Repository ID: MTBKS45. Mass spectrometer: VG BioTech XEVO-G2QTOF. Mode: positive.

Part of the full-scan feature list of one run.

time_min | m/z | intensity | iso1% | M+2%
0.73 | 383.931 | 8.7e2 | - | -
0.73 | 474.835 | 8.7e2 | - | -
0.73 | 126.990 | 7.8e2 | - | -
0.73 | 688.820 | 5.2e2 | - | -
0.73 | 462.851 | 4.6e2 | - | -
0.73 | 300.909 | 4.3e2 | - | -
0.73 | 574.823 | 3.8e2 | - | -
0.73 | 265.017 | 3.5e2 | - | -
0.73 | 656.867 | 8.5e2 | - | -
0.73 | 142.099 | 8.1e2 | - | -
0.73 | 541.890 | 5.4e2 | - | -
0.73 | 134.997 | 4.9e2 | - | -
0.73 | 528.867 | 4.4e2 | - | -
0.73 | 429.903 | 4.2e2 | - | -
0.73 | 124.088 | 3.5e2 | - | -
0.73 | 411.925 | 3.5e2 | - | -
0.74 | 573.841 | 7.9e2 | - | -
0.74 | 167.014 | 7.5e2 | - | -
0.74 | 686.831 | 6.8e2 | - | -
0.74 | 542.882 | 7.5e2 | - | -
0.74 | 654.873 | 6.9e2 | 63 | -
0.74 | 541.881 | 5.9e2 | - | -
0.74 | 686.811 | 5.6e2 | - | -
0.74 | 94.046 | 5.3e2 | - | -
0.74 | 466.883 | 3.8e2 | - | -
0.74 | 219.984 | 3.7e2 | - | -
0.74 | 346.911 | 3.6e2 | - | -
0.74 | 687.822 | 6.3e2 | - | -
0.74 | 135.000 | 4.6e2 | - | -
0.74 | 149.954 | 3.8e2 | - | -
0.74 | 574.836 | 8.2e2 | - | -
0.74 | 68.983 | 7.3e2 | - | -
0.74 | 656.859 | 6.8e2 | 42 | -
0.74 | 115.990 | 5.9e2 | - | -
0.74 | 286.928 | 4.9e2 | - | -
0.74 | 87.995 | 4.0e2 | - | -
0.74 | 220.984 | 3.7e2 | - | -
0.74 | 638.893 | 3.4e2 | - | -
0.74 | 446.878 | 5.0e2 | - | -
0.74 | 673.837 | 4.4e2 | 45 | -
0.74 | 385.933 | 4.2e2 | - | -
0.74 | 544.846 | 4.0e2 | - | -
0.74 | 641.883 | 3.6e2 | - | -
0.75 | 557.869 | 6.4e2 | - | -
0.75 | 70.013 | 5.4e2 | - | -
0.75 | 557.857 | 5.2e2 | - | -
0.75 | 410.916 | 3.6e2 | - | -
0.75 | 329.903 | 7.7e2 | - | -
0.75 | 73.533 | 7.5e2 | - | -
0.75 | 66.020 | 5.7e2 | - | -
0.75 | 401.905 | 4.9e2 | - | -
0.75 | 410.929 | 3.6e2 | - | -
0.75 | 255.937 | 6.1e2 | - | -
0.75 | 132.125 | 5.1e2 | - | -
0.75 | 113.012 | 4.7e2 | - | -
0.76 | 474.826 | 4.5e2 | - | -
0.76 | 415.875 | 3.9e2 | - | -
0.76 | 158.963 | 3.9e2 | - | -
0.76 | 558.867 | 3.8e2 | - | -
0.76 | 132.131 | 7.4e2 | - | -
0.76 | 130.089 | 5.7e2 | - | -
0.76 | 286.924 | 3.9e2 | - | -
0.76 | 284.930 | 5.4e2 | - | -
0.76 | 313.914 | 3.5e2 | - | -
0.77 | 130.087 | 8.3e2 | - | -
0.77 | 147.114 | 4.4e2 | - | -
0.77 | 350.891 | 4.1e2 | - | -
0.77 | 193.051 | 6.9e2 | - | -
0.77 | 366.863 | 5.9e2 | - | -
0.77 | 195.050 | 5.4e2 | - | -
0.77 | 450.815 | 4.7e2 | - | -
0.78 | 450.830 | 5.6e2 | 46 | -
0.78 | 238.904 | 5.9e2 | - | -
0.78 | 366.869 | 4.1e2 | - | -
0.78 | 382.841 | 3.9e2 | - | -
0.78 | 534.788 | 5.7e2 | 22 | -
0.78 | 550.770 | 5.4e2 | - | -
0.78 | 304.894 | 3.9e2 | - | -
0.78 | 472.815 | 5.5e2 | - | -
0.78 | 422.809 | 3.8e2 | - | -
0.78 | 323.864 | 3.5e2 | - | -
0.79 | 504.772 | 8.2e2 | - | -
0.79 | 572.753 | 6.0e2 | - | -
0.79 | 472.823 | 3.9e2 | - | -
0.79 | 203.223 | 3.8e2 | - | -
0.79 | 406.832 | 3.5e2 | - | -
0.79 | 742.673 | 5.2e2 | - | -
0.79 | 656.719 | 5.1e2 | - | -
0.79 | 204.872 | 3.9e2 | - | -
0.79 | 510.784 | 6.4e2 | - | -
0.79 | 588.729 | 4.2e2 | - | -
0.79 | 574.754 | 3.7e2 | - | -
0.79 | 190.164 | 3.6e2 | - | -
0.80 | 459.778 | 5.2e2 | - | -
0.80 | 612.724 | 4.4e2 | - | -
0.80 | 794.629 | 3.8e2 | - | -
0.80 | 207.891 | 8.8e2 | - | -
0.80 | 426.826 | 5.7e2 | - | -
0.80 | 780.653 | 3.9e2 | - | -
0.80 | 406.826 | 3.6e2 | - | -
0.80 | 628.704 | 3.4e2 | - | -
0.80 | 962.543 | 3.4e2 | - | -
0.80 | 510.790 | 7.4e2 | - | -
0.80 | 712.660 | 5.6e2 | - | -
0.80 | 610.722 | 8.5e2 | - | -
0.80 | 694.681 | 6.4e2 | - | -
0.80 | 712.648 | 5.5e2 | - | -
0.80 | 594.756 | 4.1e2 | - | -
0.80 | 1284.413 | 3.7e2 | - | -
0.80 | 164.073 | 3.7e2 | - | -
0.80 | 948.564 | 3.6e2 | - | -
0.80 | 462.769 | 7.3e2 | - | -
0.80 | 878.580 | 6.2e2 | - | -
0.80 | 543.737 | 5.8e2 | - | -
0.80 | 315.954 | 5.7e2 | - | -
0.80 | 1030.521 | 4.6e2 | 63 | 79
0.80 | 1048.495 | 4.0e2 | - | -
0.80 | 512.789 | 3.8e2 | - | -
0.81 | 862.602 | 5.5e2 | - | -
0.81 | 946.568 | 4.6e2 | - | -
0.81 | 864.611 | 4.5e2 | - | -
0.81 | 780.643 | 4.4e2 | - | -
0.81 | 210.884 | 6.0e2 | - | -
0.81 | 223.026 | 5.4e2 | - | -
0.81 | 862.619 | 5.2e2 | - | -
0.81 | 880.574 | 5.1e2 | - | -
0.81 | 360.837 | 4.8e2 | - | -
0.81 | 696.681 | 4.7e2 | - | -
0.81 | 267.162 | 4.3e2 | - | -
0.81 | 1116.482 | 4.1e2 | - | -
0.81 | 778.648 | 5.6e2 | - | -
0.81 | 315.952 | 7.0e2 | - | -
0.81 | 418.958 | 3.4e2 | - | -
0.81 | 1046.496 | 3.4e2 | - | -
0.82 | 628.692 | 6.4e2 | - | -
0.82 | 338.846 | 4.7e2 | - | -
0.82 | 796.619 | 4.6e2 | - | -
0.82 | 694.695 | 4.5e2 | - | -
0.82 | 192.910 | 4.0e2 | - | -
0.82 | 571.766 | 7.8e2 | - | -
0.83 | 471.824 | 5.3e2 | - | -
0.83 | 237.915 | 4.2e2 | - | -
0.83 | 555.785 | 4.2e2 | - | -
0.83 | 487.794 | 8.0e2 | - | -
0.83 | 303.902 | 8.0e2 | - | -
0.83 | 571.758 | 7.9e2 | - | -
0.83 | 153.951 | 7.7e2 | - | -
0.83 | 573.760 | 5.2e2 | - | -
0.83 | 350.902 | 4.4e2 | - | -
0.83 | 365.874 | 6.1e2 | - | -
0.83 | 348.902 | 8.0e2 | - | -
0.83 | 237.911 | 6.4e2 | - | -
0.83 | 600.788 | 4.0e2 | - | -
0.83 | 378.918 | 3.7e2 | - | -
0.84 | 264.942 | 7.7e2 | - | -
0.84 | 265.925 | 4.9e2 | 31 | -
0.84 | 292.934 | 3.6e2 | - | -
0.84 | 264.938 | 7.5e2 | - | -
0.84 | 294.956 | 4.1e2 | - | -
0.84 | 321.964 | 3.7e2 | - | -
0.84 | 176.122 | 3.5e2 | - | -
0.84 | 151.036 | 4.6e2 | - | -
0.84 | 286.138 | 3.5e2 | - | -
0.84 | 144.015 | 3.5e2 | - | -
0.84 | 265.025 | 8.0e2 | - | -
0.84 | 110.073 | 4.1e2 | - | -
0.84 | 141.959 | 5.5e2 | - | -
0.84 | 335.976 | 3.4e2 | - | -
0.85 | 165.968 | 8.4e2 | - | -
0.85 | 133.061 | 7.9e2 | - | -
0.85 | 365.107 | 4.1e2 | - | -
0.85 | 220.030 | 3.5e2 | - | -
0.85 | 365.096 | 4.6e2 | - | -
0.85 | 281.000 | 4.5e2 | - | -
0.85 | 286.142 | 4.0e2 | - | -
0.85 | 179.984 | 7.1e2 | - | -
0.85 | 106.051 | 3.9e2 | - | -
0.85 | 224.988 | 3.4e2 | - | -
0.85 | 200.047 | 8.1e2 | - | -
0.85 | 304.153 | 5.6e2 | - | -
0.85 | 198.053 | 3.5e2 | - | -
0.86 | 192.057 | 8.1e2 | 30 | -
0.86 | 151.039 | 5.0e2 | - | -
0.86 | 290.075 | 3.8e2 | - | -
0.86 | 131.054 | 6.1e2 | - | -
0.86 | 185.034 | 5.8e2 | - | -
0.86 | 181.071 | 3.9e2 | - | -
0.86 | 543.136 | 3.9e2 | - | -
0.86 | 86.061 | 6.3e2 | - | -
0.86 | 239.066 | 3.4e2 | - | -
0.87 | 209.958 | 4.0e2 | - | -
0.87 | 197.976 | 3.7e2 | - | -
0.87 | 121.069 | 3.6e2 | - | -
0.87 | 383.079 | 5.7e2 | - | -
0.87 | 309.059 | 3.8e2 | - | -
0.87 | 198.056 | 5.4e2 | - | -
0.87 | 311.607 | 3.6e2 | - | -
0.88 | 453.082 | 7.9e2 | - | -
0.88 | 462.185 | 4.3e2 | - | -
0.88 | 269.097 | 8.5e2 | - | -
0.88 | 192.054 | 4.3e2 | - | -
0.88 | 365.103 | 4.2e2 | - | -
0.88 | 140.544 | 4.1e2 | - | -
0.88 | 116.036 | 3.5e2 | - | -
0.88 | 200.046 | 7.8e2 | - | -
0.88 | 74.061 | 7.4e2 | - | -
0.88 | 668.087 | 3.5e2 | - | -
0.88 | 184.075 | 8.1e2 | - | -
0.88 | 84.045 | 8.3e2 | - | -
0.88 | 299.067 | 4.2e2 | - | -
0.89 | 269.093 | 5.6e2 | - | -
0.89 | 294.005 | 4.6e2 | - | -
0.89 | 183.051 | 3.5e2 | - | -
0.89 | 109.030 | 5.6e2 | - | -
0.89 | 130.526 | 3.7e2 | - | -
0.89 | 369.998 | 3.7e2 | - | -
0.89 | 260.117 | 8.5e2 | - | -
0.90 | 779.217 | 3.4e2 | - | -
0.90 | 112.897 | 4.7e2 | - | -
0.90 | 410.987 | 7.6e2 | - | -
0.90 | 163.059 | 3.8e2 | - | -
0.91 | 127.040 | 8.3e2 | - | -
0.91 | 322.968 | 5.7e2 | - | -
0.91 | 139.916 | 4.7e2 | - | -
0.91 | 543.136 | 5.9e2 | - | -
0.91 | 102.059 | 3.4e2 | - | -
0.92 | 543.124 | 3.5e2 | - | -
0.92 | 543.134 | 5.0e2 | - | -
0.93 | 85.029 | 4.0e2 | - | -
0.94 | 335.071 | 6.2e2 | - | -
0.94 | 203.152 | 4.9e2 | - | -
0.94 | 97.030 | 3.5e2 | - | -
0.94 | 145.051 | 8.3e2 | 15 | -
0.94 | 85.031 | 4.9e2 | - | -
0.94 | 439.138 | 5.6e2 | - | -
0.95 | 285.013 | 6.2e2 | - | -
0.95 | 332.078 | 4.3e2 | - | -
0.95 | 205.085 | 7.5e2 | - | -
0.95 | 556.077 | 4.3e2 | - | -
0.95 | 138.054 | 6.5e2 | - | -
0.95 | 694.295 | 4.5e2 | - | -
0.95 | 322.971 | 3.8e2 | - | -
0.95 | 694.279 | 6.2e2 | 39 | -
0.95 | 617.176 | 5.2e2 | - | -
0.95 | 346.202 | 5.1e2 | - | -
0.95 | 543.130 | 3.6e2 | - | -
0.96 | 384.149 | 8.6e2 | 15 | -
0.96 | 368.169 | 5.8e2 | - | -
0.96 | 514.172 | 6.3e2 | - | -
0.96 | 461.260 | 5.5e2 | - | -
0.96 | 556.067 | 4.9e2 | - | -
0.96 | 293.065 | 6.0e2 | - | -
0.97 | 723.197 | 7.7e2 | 23 | -
0.97 | 362.126 | 4.8e2 | - | -
0.97 | 1407.443 | 3.9e2 | - | -
0.97 | 739.162 | 3.5e2 | - | -
0.97 | 247.061 | 3.7e2 | - | -
0.97 | 1142.424 | 7.8e2 | 43 | -
0.97 | 544.144 | 4.6e2 | - | -
0.98 | 144.067 | 4.6e2 | - | -
0.98 | 396.034 | 4.1e2 | - | -
0.98 | 459.151 | 3.5e2 | - | -
0.98 | 255.109 | 5.1e2 | - | -
0.98 | 161.094 | 3.9e2 | - | -
0.98 | 124.038 | 4.7e2 | - | -
0.98 | 649.222 | 4.5e2 | 36 | -
0.98 | 120.066 | 4.2e2 | - | -
0.99 | 539.108 | 3.4e2 | - | -
0.99 | 146.054 | 5.2e2 | - | -
0.99 | 164.064 | 3.8e2 | - | -
0.99 | 223.062 | 7.7e2 | - | -
0.99 | 217.122 | 7.6e2 | - | -
0.99 | 473.167 | 4.2e2 | 47 | -
0.99 | 667.236 | 3.9e2 | - | -
0.99 | 259.082 | 8.6e2 | - | -
0.99 | 344.084 | 8.4e2 | - | -
0.99 | 115.040 | 8.1e2 | - | -
0.99 | 217.118 | 7.0e2 | - | -
0.99 | 361.136 | 6.2e2 | - | -
0.99 | 116.047 | 5.0e2 | - | -
0.99 | 782.293 | 4.9e2 | - | -
0.99 | 247.083 | 3.9e2 | - | -
0.99 | 130.049 | 3.9e2 | - | -
0.99 | 523.189 | 8.3e2 | - | -
0.99 | 244.093 | 7.9e2 | - | -
0.99 | 253.072 | 7.1e2 | - | -
0.99 | 276.120 | 6.4e2 | - | -
0.99 | 118.033 | 5.5e2 | - | -
0.99 | 173.022 | 4.7e2 | - | -
0.99 | 199.062 | 4.6e2 | - | -
0.99 | 348.073 | 4.0e2 | - | -
0.99 | 187.107 | 3.8e2 | - | -
0.99 | 204.088 | 8.6e2 | - | -
0.99 | 172.098 | 6.2e2 | - | -
0.99 | 545.135 | 5.2e2 | - | -
0.99 | 705.195 | 4.8e2 | - | -
0.99 | 247.058 | 4.8e2 | - | -
0.99 | 344.132 | 4.4e2 | - | -
1.00 | 525.181 | 3.3e2 | - | -
1.00 | 553.118 | 8.6e2 | - | -
1.00 | 363.067 | 5.9e2 | - | -
1.00 | 86.033 | 5.0e2 | - | -
1.00 | 244.132 | 4.3e2 | - | -
1.00 | 363.073 | 7.2e2 | - | -
1.00 | 245.117 | 6.4e2 | - | -
1.00 | 712.204 | 5.9e2 | - | -
1.00 | 241.071 | 5.9e2 | - | -
1.00 | 91.040 | 4.7e2 | - | -
1.00 | 544.139 | 8.0e2 | - | -
1.00 | 685.251 | 6.0e2 | 44 | -
1.00 | 241.074 | 3.4e2 | - | -
1.01 | 360.148 | 3.8e2 | - | -
1.01 | 458.141 | 3.8e2 | - | -
1.01 | 198.045 | 3.4e2 | - | -
1.01 | 705.195 | 5.2e2 | 43 | -
1.01 | 462.186 | 4.8e2 | - | -
1.01 | 473.158 | 3.7e2 | - | -
1.01 | 118.073 | 4.4e2 | - | -
1.01 | 525.674 | 3.9e2 | - | -
1.01 | 388.186 | 3.6e2 | - | -
1.02 | 245.113 | 5.2e2 | - | -
1.02 | 527.162 | 4.1e2 | - | -
1.02 | 704.718 | 3.4e2 | - | -
1.02 | 275.999 | 5.2e2 | - | -
1.02 | 91.042 | 4.4e2 | - | -
1.02 | 462.215 | 3.6e2 | - | -
1.02 | 280.141 | 4.6e2 | - | -
1.02 | 696.736 | 4.4e2 | 50 | -
1.03 | 124.041 | 3.6e2 | - | -
1.03 | 533.158 | 6.7e2 | 40 | -
1.03 | 348.072 | 4.2e2 | - | -
1.03 | 119.092 | 3.7e2 | - | -
1.03 | 432.176 | 3.5e2 | - | -
1.03 | 723.204 | 6.6e2 | - | -
1.03 | 455.118 | 4.9e2 | - | -
1.03 | 120.066 | 3.5e2 | - | -
1.04 | 623.261 | 4.8e2 | - | -
1.04 | 396.054 | 3.7e2 | - | -
1.04 | 738.157 | 6.5e2 | - | -
1.05 | 326.122 | 6.1e2 | - | -
1.05 | 462.210 | 4.4e2 | - | -
1.05 | 883.767 | 3.9e2 | - | -
1.05 | 354.105 | 5.4e2 | - | -
1.05 | 525.169 | 6.5e2 | - | -
1.05 | 558.091 | 5.4e2 | - | -
1.05 | 119.091 | 4.1e2 | - | -
1.05 | 273.083 | 3.6e2 | - | -
1.05 | 459.199 | 6.0e2 | - | -
1.08 | 712.202 | 6.3e2 | 51 | -
1.08 | 414.047 | 4.5e2 | - | -
1.08 | 294.004 | 3.7e2 | - | -
1.08 | 525.671 | 6.4e2 | - | -
1.08 | 696.230 | 5.0e2 | - | -
1.08 | 360.155 | 3.9e2 | - | -
1.08 | 324.012 | 3.7e2 | - | -
1.08 | 533.663 | 3.6e2 | - | -
1.08 | 533.161 | 8.0e2 | 32 | -
1.08 | 306.007 | 3.7e2 | - | -
1.08 | 740.166 | 3.8e2 | - | -
1.08 | 738.154 | 6.8e2 | - | -
1.09 | 289.060 | 4.8e2 | - | -
1.09 | 370.086 | 8.4e2 | - | -
1.09 | 739.164 | 6.8e2 | - | -
1.09 | 354.102 | 6.2e2 | - | -
1.09 | 558.083 | 5.2e2 | - | -
1.09 | 368.003 | 4.1e2 | - | -
1.09 | 271.079 | 3.8e2 | - | -
1.09 | 541.646 | 4.8e2 | 85 | -
1.09 | 576.099 | 7.3e2 | 40 | -
1.09 | 196.046 | 4.0e2 | - | -
1.09 | 306.004 | 3.8e2 | - | -
1.09 | 324.018 | 4.4e2 | - | -
1.09 | 362.602 | 3.8e2 | - | -
1.09 | 558.097 | 3.7e2 | - | -
1.10 | 368.008 | 3.9e2 | - | -
1.10 | 414.052 | 3.6e2 | - | -
1.10 | 354.110 | 5.9e2 | 73 | -
1.10 | 273.080 | 3.5e2 | - | -
1.10 | 143.952 | 3.4e2 | - | -
1.10 | 576.105 | 4.3e2 | - | -
1.10 | 360.149 | 3.9e2 | - | -
1.11 | 172.980 | 3.4e2 | - | -
1.11 | 118.075 | 4.3e2 | - | -
1.11 | 69.036 | 4.5e2 | - | -
1.11 | 289.095 | 3.4e2 | - | -
1.11 | 397.042 | 7.3e2 | - | -
1.11 | 175.021 | 3.5e2 | - | -
1.12 | 383.083 | 6.7e2 | - | -
1.12 | 531.068 | 7.3e2 | - | -
1.12 | 321.959 | 3.5e2 | - | -
1.12 | 97.031 | 6.5e2 | - | -
1.12 | 189.957 | 3.5e2 | - | -
1.13 | 451.111 | 4.0e2 | 31 | -
1.13 | 324.016 | 4.1e2 | - | -
1.13 | 354.115 | 4.0e2 | - | -
1.13 | 558.086 | 3.9e2 | - | -
1.13 | 231.973 | 3.5e2 | - | -
1.13 | 362.098 | 6.3e2 | - | -
1.14 | 443.127 | 3.4e2 | - | -
1.14 | 622.259 | 5.0e2 | - | -
